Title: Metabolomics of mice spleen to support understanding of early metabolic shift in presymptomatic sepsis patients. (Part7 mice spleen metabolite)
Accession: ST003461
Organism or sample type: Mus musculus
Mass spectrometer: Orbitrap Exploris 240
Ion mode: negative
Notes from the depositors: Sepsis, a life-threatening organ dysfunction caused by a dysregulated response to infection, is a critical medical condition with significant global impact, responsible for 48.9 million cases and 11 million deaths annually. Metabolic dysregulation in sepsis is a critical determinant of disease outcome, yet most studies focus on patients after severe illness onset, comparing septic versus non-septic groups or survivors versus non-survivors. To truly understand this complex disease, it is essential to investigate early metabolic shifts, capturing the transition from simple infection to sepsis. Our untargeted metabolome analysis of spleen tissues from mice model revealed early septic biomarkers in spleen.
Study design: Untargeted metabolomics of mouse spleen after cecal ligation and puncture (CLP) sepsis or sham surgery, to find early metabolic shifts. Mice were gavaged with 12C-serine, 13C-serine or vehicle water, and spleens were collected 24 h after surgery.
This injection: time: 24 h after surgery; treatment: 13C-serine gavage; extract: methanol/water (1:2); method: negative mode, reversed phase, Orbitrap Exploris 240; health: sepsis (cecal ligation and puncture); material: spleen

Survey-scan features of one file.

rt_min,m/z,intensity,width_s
5.49,681.297,1.5e5,3
5.49,164.836,1.3e5,9
5.49,338.184,1.2e5,3
5.49,136.863,8.9e4,12
5.49,317.091,7.5e4,3
5.49,92.920,6.9e4,10
5.50,744.390,2.1e5,3
5.50,322.154,8.0e4,3
5.50,265.083,7.9e4,3
5.51,317.045,3.4e5,4
5.51,352.101,2.8e5,3
5.51,272.125,2.8e5,3
5.51,776.359,1.3e5,3
5.51,475.983,9.3e4,3
5.51,463.983,8.7e4,3
5.51,403.921,8.6e4,3
5.51,273.055,8.4e4,3
5.51,199.007,8.1e4,7
5.51,435.988,6.1e4,3
5.52,444.168,5.3e5,3
5.52,490.174,3.1e5,3
5.52,371.110,2.9e5,3
5.52,459.210,2.9e5,3
5.52,125.036,2.1e5,3
5.52,162.982,1.9e5,7
5.52,399.083,1.8e5,4
5.52,638.364,1.6e5,3
5.52,503.101,1.5e5,3
5.52,394.162,1.1e5,3
5.52,405.073,9.7e4,5
5.52,300.066,9.3e4,5
5.52,154.089,8.0e4,3
5.52,360.177,8.0e4,5
5.52,110.976,7.0e4,7
5.52,331.115,6.3e4,4
5.52,299.992,6.3e4,3
5.52,203.087,6.1e4,4
5.53,445.175,4.6e5,3
5.53,414.212,4.5e5,3
5.53,89.024,4.3e5,47
5.53,357.052,4.0e5,3
5.53,536.085,3.0e5,3
5.53,308.024,2.6e5,3
5.53,267.079,2.1e5,4
5.53,329.057,1.8e5,3
5.53,572.062,1.7e5,3
5.53,242.080,1.4e5,3
5.53,297.995,1.3e5,3
5.53,357.226,1.1e5,2
5.53,384.010,9.5e4,3
5.53,288.157,8.4e4,3
5.53,512.123,8.3e4,3
5.53,388.173,8.1e4,3
5.53,171.116,7.6e4,3
5.53,151.051,7.1e4,3
5.53,455.214,7.1e4,3
5.53,310.020,6.9e4,3
5.53,511.134,6.7e4,3
5.53,398.086,6.7e4,4
5.53,331.053,6.2e4,3
5.55,407.193,6.7e4,3
5.56,320.173,5.5e5,3
5.56,482.124,3.1e5,2
5.56,401.215,1.2e5,2
5.56,301.152,9.3e4,3
5.56,332.183,8.6e4,3
5.56,362.139,7.6e4,3
5.57,371.266,4.4e5,3
5.57,452.228,4.0e5,2
5.57,274.141,2.9e5,3
5.57,601.197,2.7e5,2
5.57,375.225,2.6e5,3
5.57,416.252,1.7e5,3
5.57,213.124,1.6e5,27
5.57,555.192,8.6e4,3
5.57,723.308,8.1e4,5
5.57,345.178,6.6e4,3
5.57,375.189,6.3e4,4
5.58,351.005,4.5e5,3
5.58,384.078,4.2e5,3
5.58,147.045,4.1e5,3
5.58,810.339,3.6e5,3
5.58,289.945,3.5e5,3
5.58,302.172,2.9e5,3
5.58,291.942,2.6e5,3
5.58,467.933,2.6e5,3
5.58,232.931,2.5e5,4
5.58,418.039,2.4e5,3
5.58,318.167,2.4e5,3
5.58,497.064,2.3e5,3
5.58,188.941,2.0e5,3
5.58,426.072,1.9e5,3
5.58,332.146,1.9e5,3
5.58,421.044,1.6e5,3
5.58,318.010,1.5e5,4
5.58,587.007,1.3e5,3
5.58,157.931,1.2e5,3
5.58,661.134,1.2e5,3
5.58,427.078,1.1e5,3
5.58,185.947,1.0e5,3
5.58,294.030,1.0e5,3
5.58,472.077,9.5e4,3
5.58,143.952,9.0e4,4
5.58,575.007,9.0e4,3
5.58,315.168,7.1e4,3
5.58,266.013,7.0e4,3
5.58,585.118,6.8e4,3
5.58,175.942,6.7e4,3
5.58,371.193,6.5e4,4
5.58,186.934,6.2e4,3
5.59,676.188,4.6e5,3
5.59,501.080,3.8e5,3
5.59,244.130,3.6e5,3
5.59,265.004,3.5e5,4
5.59,302.136,3.2e5,3
5.59,388.199,2.1e5,3
5.59,503.076,1.3e5,3
5.59,304.134,1.1e5,3
5.59,455.933,1.0e5,5
5.59,315.100,9.2e4,3
5.59,308.007,8.9e4,3
5.59,254.976,8.7e4,4
5.59,312.951,8.3e4,4
5.59,395.170,8.1e4,3
5.59,371.242,7.9e4,3
5.59,253.968,7.7e4,4
5.59,367.960,6.8e4,5
5.59,421.927,6.3e4,4
5.59,280.041,6.2e4,4
5.60,361.105,3.4e5,3
5.60,553.293,3.3e5,3
5.60,359.194,2.1e5,3
5.60,542.061,2.0e5,4
5.60,337.008,1.6e5,3
5.60,347.037,1.4e5,3
5.60,496.054,1.2e5,4
5.60,845.439,1.1e5,3
5.60,377.989,1.1e5,5
5.60,584.121,1.1e5,3
5.60,471.294,9.3e4,3
5.60,372.984,9.1e4,3
5.60,322.979,7.5e4,4
5.60,473.187,7.3e4,3
5.60,466.242,7.0e4,3
5.60,245.097,6.7e4,22
5.61,382.006,4.7e5,3
5.61,544.293,4.5e5,3
5.61,534.297,2.8e5,3
5.61,322.154,2.1e5,3
5.61,384.002,1.6e5,3
5.61,371.977,1.5e5,3
5.61,298.966,1.3e5,4
5.61,373.974,1.0e5,3
5.61,415.232,1.0e5,3
5.61,354.999,8.0e4,5
5.61,306.999,6.6e4,4
5.62,400.170,5.4e5,3
5.62,258.146,4.1e5,5
5.62,452.192,1.8e5,3
5.62,530.208,1.2e5,3
5.62,349.173,9.7e4,3
5.62,479.211,7.1e4,3
5.62,815.441,7.1e4,3
5.62,324.151,6.9e4,3
5.62,134.988,6.6e4,11
5.63,135.902,5.0e5,5
5.63,160.842,3.3e5,15
5.63,162.839,3.2e5,16
5.63,316.152,3.0e5,4
5.63,125.873,1.8e5,5
5.63,137.899,1.6e5,5
5.63,180.973,1.6e5,15
5.63,346.210,1.4e5,3
5.63,127.870,1.2e5,4
5.63,164.836,1.1e5,15
5.63,157.872,1.0e5,16
5.63,300.204,8.4e4,4
5.63,430.144,7.1e4,3
5.63,639.177,6.8e4,3
5.64,346.047,3.7e5,3
5.64,336.018,2.6e5,3
5.64,520.299,2.2e5,2
5.64,215.869,1.8e5,4
5.64,207.931,1.8e5,15
5.64,332.183,1.7e5,3
5.64,155.874,1.5e5,16
5.64,325.990,1.5e5,3
5.64,766.350,1.4e5,3
5.64,229.874,1.4e5,12
5.64,256.955,1.1e5,12
5.64,402.149,1.1e5,3
5.64,183.848,1.1e5,5
5.64,301.049,9.2e4,3
5.64,187.861,8.8e4,14
5.64,101.941,8.7e4,16
5.64,881.377,8.4e4,3
5.64,338.015,8.2e4,3
5.64,327.986,8.0e4,3
5.64,291.021,7.6e4,3
5.64,185.845,7.1e4,5
